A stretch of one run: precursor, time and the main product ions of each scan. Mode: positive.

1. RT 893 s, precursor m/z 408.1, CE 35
{"mz_values": [181.2,363.3,372.2,372.8,390.0,390.9,398.0],
 "intensity_values": [102,65,61,176,92,999,31]}

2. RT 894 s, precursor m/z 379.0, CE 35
{"mz_values": [309.3,310.0,311.1,312.0],
 "intensity_values": [152,999,144,220]}

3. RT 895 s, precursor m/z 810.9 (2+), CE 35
{"mz_values": [666.1,667.1,679.9,680.6,681.6,722.7,723.6,728.2,736.6,737.5,788.2,789.2,793.5,994.6,1065.5,1066.6,1164.6,1165.5,1166.6,1221.6,1222.6],
 "intensity_values": [175,41,403,330,34,167,41,45,999,205,167,35,89,37,85,50,165,127,34,83,58]}

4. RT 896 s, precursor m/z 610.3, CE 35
{"mz_values": [195.1,224.3,236.3,325.2,365.2,366.3,368.2,397.2,398.3,399.2,436.1,448.3,449.3,450.3,463.2,472.1,481.3,577.3,578.4,591.3,592.3,593.4],
 "intensity_values": [139,38,95,58,103,48,94,999,217,39,122,988,244,34,50,47,58,241,95,31,51,33]}

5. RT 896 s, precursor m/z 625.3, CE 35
{"mz_values": [195.1,294.3,381.3,382.3,395.3,396.4,411.4,413.2,414.3,448.3,575.5,591.4,593.4,594.5,607.3,608.4],
 "intensity_values": [78,31,80,36,181,38,77,612,84,34,46,40,135,36,999,352]}

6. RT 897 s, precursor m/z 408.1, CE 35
{"mz_values": [181.2,255.1,302.2,347.0,347.9,363.2,364.4,372.3,373.1,389.1,390.0,390.9,396.1,398.2,399.9],
 "intensity_values": [47,47,38,157,39,119,39,82,95,131,57,999,35,31,40]}

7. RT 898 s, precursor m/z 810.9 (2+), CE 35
{"mz_values": [665.8,666.6,679.8,680.5,722.3,723.1,727.7,728.4,736.4,737.1,738.1,788.2,789.1,793.2,794.2,994.5,1065.5,1066.6,1164.7,1165.7,1221.6,1222.6],
 "intensity_values": [167,246,419,551,160,187,104,73,977,999,96,256,81,87,88,82,131,79,306,187,145,103]}

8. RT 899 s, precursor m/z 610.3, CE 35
{"mz_values": [195.2,236.2,365.2,366.3,368.4,395.3,397.2,398.3,436.2,448.3,449.3,463.1,577.3,578.3,592.4],
 "intensity_values": [138,85,149,44,115,38,999,232,123,908,236,34,235,79,41]}

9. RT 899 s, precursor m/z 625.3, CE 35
{"mz_values": [381.4,382.4,395.4,396.4,411.4,413.3,414.3,591.7,593.3,594.2,607.3,608.3],
 "intensity_values": [69,35,159,34,64,598,103,36,109,34,999,331]}

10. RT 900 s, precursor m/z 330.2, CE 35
{"mz_values": [116.1,187.2,215.1,216.1,253.0,311.1,312.3,313.3],
 "intensity_values": [999,52,926,90,30,37,331,46]}

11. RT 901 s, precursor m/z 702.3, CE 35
{"mz_values": [226.1,258.2,356.2,373.2,374.3,474.3,555.3,684.4,685.4],
 "intensity_values": [83,43,61,999,146,144,31,146,44]}

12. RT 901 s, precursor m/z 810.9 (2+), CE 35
{"mz_values": [666.1,666.9,680.1,680.9,722.3,723.1,727.8,736.6,737.6,787.9,788.6,793.1,793.8,994.6,1065.5,1066.5,1164.6,1165.6,1166.7,1221.6,1222.6],
 "intensity_values": [186,35,566,101,93,135,63,999,190,117,91,54,55,44,79,36,197,120,37,72,70]}

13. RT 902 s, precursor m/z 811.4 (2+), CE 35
{"mz_values": [308.2,666.2,667.1,679.8,680.7,722.7,727.8,736.6,737.5,738.1,787.9,788.5,792.8,793.6,994.5,1065.6,1066.5,1164.6,1165.5,1166.6,1221.7,1222.7],
 "intensity_values": [44,168,34,389,374,172,62,999,190,39,114,95,35,84,37,54,63,217,125,37,91,77]}

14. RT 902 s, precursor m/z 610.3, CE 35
{"mz_values": [195.2,236.2,365.2,366.3,368.2,396.6,397.3,398.3,434.3,436.2,448.3,449.3,450.3,577.3,578.4,592.3],
 "intensity_values": [168,85,120,69,84,101,999,260,38,144,939,281,37,244,91,34]}

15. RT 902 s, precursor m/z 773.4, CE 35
{"mz_values": [226.2,258.3,356.3,373.2,374.3,474.2,608.4,626.3,755.3,756.3],
 "intensity_values": [44,45,65,999,161,81,31,62,87,43]}

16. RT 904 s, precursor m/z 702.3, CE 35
{"mz_values": [226.2,356.2,373.2,374.3,474.3,475.4,684.3,685.3],
 "intensity_values": [87,54,999,141,133,31,125,53]}

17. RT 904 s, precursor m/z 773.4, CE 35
{"mz_values": [226.2,258.1,356.3,373.3,374.4,474.4,626.3,755.3,756.4],
 "intensity_values": [48,37,56,999,118,82,80,100,39]}

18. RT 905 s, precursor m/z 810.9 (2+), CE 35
{"mz_values": [666.2,667.1,680.1,681.0,722.7,723.8,727.9,736.6,737.6,788.2,789.2,793.2,794.0,994.4,1065.5,1164.6,1165.6,1166.6,1221.6,1222.5],
 "intensity_values": [181,39,549,125,188,37,45,999,168,197,40,85,53,46,79,212,105,39,68,77]}

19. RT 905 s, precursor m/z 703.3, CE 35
{"mz_values": [226.3,258.1,356.3,373.2,374.2,474.3,684.3,685.4],
 "intensity_values": [90,30,46,999,159,115,101,38]}

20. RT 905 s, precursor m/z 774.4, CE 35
{"mz_values": [226.2,356.4,373.2,374.2,474.2,626.3,755.3,756.3],
 "intensity_values": [41,61,999,175,86,58,59,45]}

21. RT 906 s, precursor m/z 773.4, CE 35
{"mz_values": [226.2,258.1,356.3,373.2,374.2,474.3,626.3,755.4,756.4],
 "intensity_values": [47,31,71,999,139,106,72,71,51]}

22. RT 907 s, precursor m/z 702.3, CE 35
{"mz_values": [226.1,258.3,356.3,373.3,374.3,474.2,555.2,684.3,685.4],
 "intensity_values": [77,39,66,999,131,130,31,102,50]}

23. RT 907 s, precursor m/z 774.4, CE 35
{"mz_values": [226.2,258.1,356.3,373.2,374.2,474.3,626.3,755.4,756.3],
 "intensity_values": [39,37,55,999,159,69,82,76,47]}

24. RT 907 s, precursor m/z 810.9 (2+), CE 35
{"mz_values": [666.1,667.0,680.1,681.1,722.7,723.6,727.7,735.8,736.7,737.6,788.1,789.1,793.1,794.0,994.4,1065.6,1066.6,1164.6,1165.7,1166.6,1221.6,1222.6],
 "intensity_values": [157,47,643,105,115,40,52,30,999,175,160,42,57,42,41,95,51,199,132,45,89,65]}

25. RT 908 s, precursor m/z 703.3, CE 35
{"mz_values": [226.1,356.2,373.2,374.3,375.3,474.4,475.4,555.3,684.3,685.3],
 "intensity_values": [76,60,999,182,31,168,32,39,101,52]}

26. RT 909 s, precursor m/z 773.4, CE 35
{"mz_values": [226.1,258.1,356.2,373.2,374.3,474.2,626.4,755.3,756.3],
 "intensity_values": [57,37,70,999,119,92,60,77,39]}

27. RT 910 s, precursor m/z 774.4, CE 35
{"mz_values": [226.2,258.1,356.2,373.3,374.2,474.2,626.3,755.4,756.3],
 "intensity_values": [46,36,57,999,160,91,68,68,33]}

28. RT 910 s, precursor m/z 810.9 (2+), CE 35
{"mz_values": [665.8,666.6,679.8,680.6,681.5,722.3,723.1,727.5,736.6,737.4,738.0,787.8,788.5,793.3,994.6,1065.5,1066.5,1164.6,1165.6,1166.7,1221.5,1222.7],
 "intensity_values": [72,103,349,311,40,93,92,63,999,100,46,75,79,86,33,102,39,192,107,35,76,49]}

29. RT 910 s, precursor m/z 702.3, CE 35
{"mz_values": [226.2,258.0,356.2,373.2,374.3,474.3,555.1,684.4,685.4],
 "intensity_values": [51,57,41,999,165,72,32,115,62]}

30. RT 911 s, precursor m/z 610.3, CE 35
{"mz_values": [195.2,236.1,365.3,366.4,368.2,381.3,395.4,397.2,398.2,399.3,413.3,436.2,448.3,449.3,450.3,577.3,578.3,592.2],
 "intensity_values": [155,80,132,45,103,33,33,999,245,38,31,148,902,251,41,213,69,41]}

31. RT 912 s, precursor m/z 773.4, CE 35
{"mz_values": [226.2,356.2,373.2,374.3,474.3,626.3,755.3,756.3],
 "intensity_values": [57,57,999,155,69,49,92,38]}

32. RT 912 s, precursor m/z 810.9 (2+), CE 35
{"mz_values": [666.2,667.0,680.1,681.0,722.6,723.6,727.7,728.4,736.6,737.6,788.1,793.1,994.4,1065.5,1066.6,1164.6,1165.6,1166.6,1221.7,1222.7,1223.7],
 "intensity_values": [161,31,525,107,128,61,63,37,999,185,171,77,44,82,31,200,103,35,111,58,32]}

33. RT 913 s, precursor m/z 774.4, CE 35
{"mz_values": [226.1,258.2,356.4,373.2,374.2,375.3,474.3,626.3,755.4,756.3],
 "intensity_values": [52,37,43,999,140,31,78,71,60,31]}

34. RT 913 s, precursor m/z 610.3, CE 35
{"mz_values": [174.1,195.2,236.2,365.3,366.3,368.4,395.3,397.3,398.3,399.3,436.3,448.2,449.2,450.2,577.3,578.4,592.5],
 "intensity_values": [30,149,85,127,41,108,51,999,212,38,138,927,210,37,264,69,33]}

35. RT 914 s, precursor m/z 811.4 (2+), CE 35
{"mz_values": [308.3,666.1,680.1,681.1,722.7,723.5,727.6,736.7,737.6,788.1,789.2,793.5,794.6,994.6,1065.5,1066.6,1164.6,1165.5,1166.6,1221.8,1222.8],
 "intensity_values": [40,183,450,107,116,33,41,999,208,154,38,131,37,55,59,37,216,128,53,105,50]}

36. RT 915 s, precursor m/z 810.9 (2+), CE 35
{"mz_values": [666.0,667.1,679.8,680.6,722.6,723.6,727.7,736.3,737.1,738.2,788.0,789.0,793.0,793.7,994.6,1065.5,1066.6,1164.6,1165.6,1166.6,1221.6,1222.7],
 "intensity_values": [351,53,540,578,222,107,107,918,999,83,269,80,60,132,90,125,78,271,201,55,134,111]}

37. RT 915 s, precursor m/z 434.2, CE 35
{"mz_values": [128.1,129.2,247.3,284.2,302.2,369.3,397.1,415.1],
 "intensity_values": [999,69,49,45,31,30,51,125]}

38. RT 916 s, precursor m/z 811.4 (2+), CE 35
{"mz_values": [308.2,666.1,667.0,680.1,681.1,722.6,723.5,727.6,736.6,737.6,788.2,789.1,793.1,794.0,994.5,1065.5,1066.5,1164.6,1165.5,1166.5,1221.6,1222.6],
 "intensity_values": [44,165,38,612,117,147,40,46,999,196,193,50,88,36,44,65,49,184,118,44,69,49]}

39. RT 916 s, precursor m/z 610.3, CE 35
{"mz_values": [195.2,236.2,365.2,366.4,368.2,395.2,397.2,398.3,399.4,436.2,448.3,449.3,450.3,577.3,578.3,592.3],
 "intensity_values": [149,68,135,36,97,36,999,262,32,123,992,255,34,240,93,38]}

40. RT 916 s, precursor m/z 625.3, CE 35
{"mz_values": [195.2,381.3,395.4,396.4,411.3,412.4,413.3,414.4,502.5,593.3,594.2,607.3,608.3,609.4],
 "intensity_values": [47,69,199,38,51,40,516,129,33,110,48,999,328,38]}

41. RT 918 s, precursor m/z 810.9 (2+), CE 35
{"mz_values": [666.1,680.1,681.0,722.5,723.1,727.6,736.6,737.5,788.1,789.1,793.2,994.6,1065.5,1066.6,1164.6,1165.6,1166.6,1221.5,1222.7],
 "intensity_values": [171,597,148,88,94,57,999,245,148,34,80,48,100,34,201,125,40,92,57]}

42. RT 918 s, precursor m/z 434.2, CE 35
{"mz_values": [128.0,129.1,247.2,284.2,302.1,369.0,397.1,415.3],
 "intensity_values": [999,59,34,32,38,35,68,88]}

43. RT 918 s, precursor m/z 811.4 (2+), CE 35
{"mz_values": [539.4,666.2,667.1,679.8,680.6,689.0,722.5,723.1,736.6,737.6,788.0,788.9,793.2,794.2,1065.6,1066.6,1067.5,1164.6,1165.5,1166.6,1221.6,1222.7],
 "intensity_values": [33,213,33,250,368,36,106,93,999,252,157,84,89,46,92,48,32,205,135,52,108,46]}

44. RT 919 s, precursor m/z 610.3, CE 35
{"mz_values": [174.3,195.0,236.2,365.1,366.3,367.7,368.4,395.3,396.4,397.3,398.3,436.2,448.3,449.3,577.3,578.3,579.4],
 "intensity_values": [30,154,81,136,61,44,67,43,126,999,230,108,941,257,242,69,30]}

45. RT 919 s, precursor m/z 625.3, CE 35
{"mz_values": [381.3,395.3,396.4,411.3,413.2,414.3,450.2,593.4,594.3,607.4,608.4],
 "intensity_values": [120,152,72,82,486,133,42,153,32,999,322]}

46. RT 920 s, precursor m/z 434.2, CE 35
{"mz_values": [128.1,129.1,369.1,397.0,415.2],
 "intensity_values": [999,47,50,49,112]}

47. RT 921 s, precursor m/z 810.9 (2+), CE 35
{"mz_values": [308.3,665.9,666.6,679.9,680.5,681.6,722.4,723.2,727.6,736.7,737.5,788.2,789.0,793.2,794.1,994.6,1065.5,1066.6,1164.6,1165.6,1221.6,1222.7],
 "intensity_values": [35,107,118,356,349,42,84,110,67,999,191,173,57,67,57,38,74,45,255,125,114,79]}

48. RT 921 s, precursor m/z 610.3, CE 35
{"mz_values": [195.1,236.2,365.3,366.3,368.2,395.4,396.4,397.3,398.3,434.3,436.2,448.3,449.3,577.3,578.4,592.4],
 "intensity_values": [149,83,132,43,125,44,65,999,254,34,147,969,245,236,64,49]}

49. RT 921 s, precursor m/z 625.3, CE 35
{"mz_values": [363.5,381.4,382.3,395.4,396.4,411.4,412.7,413.3,414.4,448.3,593.4,594.3,607.3,608.4],
 "intensity_values": [33,60,33,180,51,48,45,488,72,35,155,68,999,396]}

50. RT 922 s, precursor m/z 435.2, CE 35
{"mz_values": [128.1,129.2,415.2,416.2],
 "intensity_values": [999,70,88,34]}

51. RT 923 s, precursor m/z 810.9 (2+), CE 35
{"mz_values": [666.1,667.1,679.8,680.5,681.5,722.6,723.8,727.7,736.6,737.6,788.2,788.9,793.2,794.2,994.6,1065.6,1066.7,1164.6,1165.6,1166.6,1221.6,1222.6],
 "intensity_values": [190,40,299,390,43,146,48,46,999,194,109,65,87,54,47,87,50,215,146,37,85,42]}

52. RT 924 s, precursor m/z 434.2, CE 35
{"mz_values": [128.1,129.1,284.2,302.2,369.0,397.1,415.1,416.2],
 "intensity_values": [999,84,37,51,50,59,144,88]}

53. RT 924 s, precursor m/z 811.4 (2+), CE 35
{"mz_values": [665.9,666.7,680.1,680.9,681.6,722.6,727.7,736.7,737.5,738.1,787.8,788.5,793.2,994.4,995.6,1065.6,1066.6,1164.6,1165.6,1166.7,1221.6,1222.6],
 "intensity_values": [120,98,755,135,54,162,45,999,188,67,96,147,73,46,40,87,56,269,158,47,79,45]}

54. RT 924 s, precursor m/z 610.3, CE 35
{"mz_values": [195.2,236.2,365.4,366.3,368.2,395.3,396.4,397.3,398.3,399.4,436.2,437.4,448.2,449.2,450.3,577.3,578.3,591.4,593.2],
 "intensity_values": [174,90,152,46,120,43,69,999,213,35,114,30,975,219,36,246,85,32,35]}

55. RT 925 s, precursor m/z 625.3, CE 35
{"mz_values": [195.1,292.2,322.3,363.4,381.2,382.3,395.2,396.4,411.4,413.2,414.3,450.6,591.2,593.4,594.4,607.3,608.3,609.5],
 "intensity_values": [56,32,34,30,117,40,235,52,103,611,135,39,30,159,53,999,385,41]}

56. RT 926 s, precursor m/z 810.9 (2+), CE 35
{"mz_values": [666.1,666.9,680.0,680.9,722.6,723.4,736.6,737.5,788.1,789.1,793.5,794.2,994.4,1065.6,1066.7,1164.6,1165.6,1166.6,1221.6],
 "intensity_values": [160,52,493,129,91,55,999,123,209,52,48,40,34,42,32,170,85,44,68]}

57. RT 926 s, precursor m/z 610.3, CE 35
{"mz_values": [174.3,195.1,236.3,365.2,366.3,368.3,395.3,397.2,398.3,436.2,448.3,449.3,450.3,577.3,578.4,592.5],
 "intensity_values": [35,129,65,120,66,94,39,999,228,99,944,214,35,225,71,37]}

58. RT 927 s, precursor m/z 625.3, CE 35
{"mz_values": [195.1,363.3,381.3,395.3,396.4,411.4,413.3,414.2,448.3,575.5,593.3,594.2,607.4,608.4],
 "intensity_values": [48,42,85,128,54,87,522,132,33,34,157,83,999,298]}

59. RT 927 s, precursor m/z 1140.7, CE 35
{"mz_values": [1081.6,1082.7,1083.6,1084.7,1111.8,1121.6,1122.7,1123.7],
 "intensity_values": [999,443,189,69,32,234,246,39]}

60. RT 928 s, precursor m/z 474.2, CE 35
{"mz_values": [231.3,327.2,328.3,345.1,455.3,456.3,457.4],
 "intensity_values": [57,999,181,249,72,116,37]}

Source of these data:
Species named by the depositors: Glycine max
Acquired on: LTQ-FT (Thermo Fisher Scientific)
Sample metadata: cultivar: Tanbakuro; tissue: green seed; organism: Glycine max
Study: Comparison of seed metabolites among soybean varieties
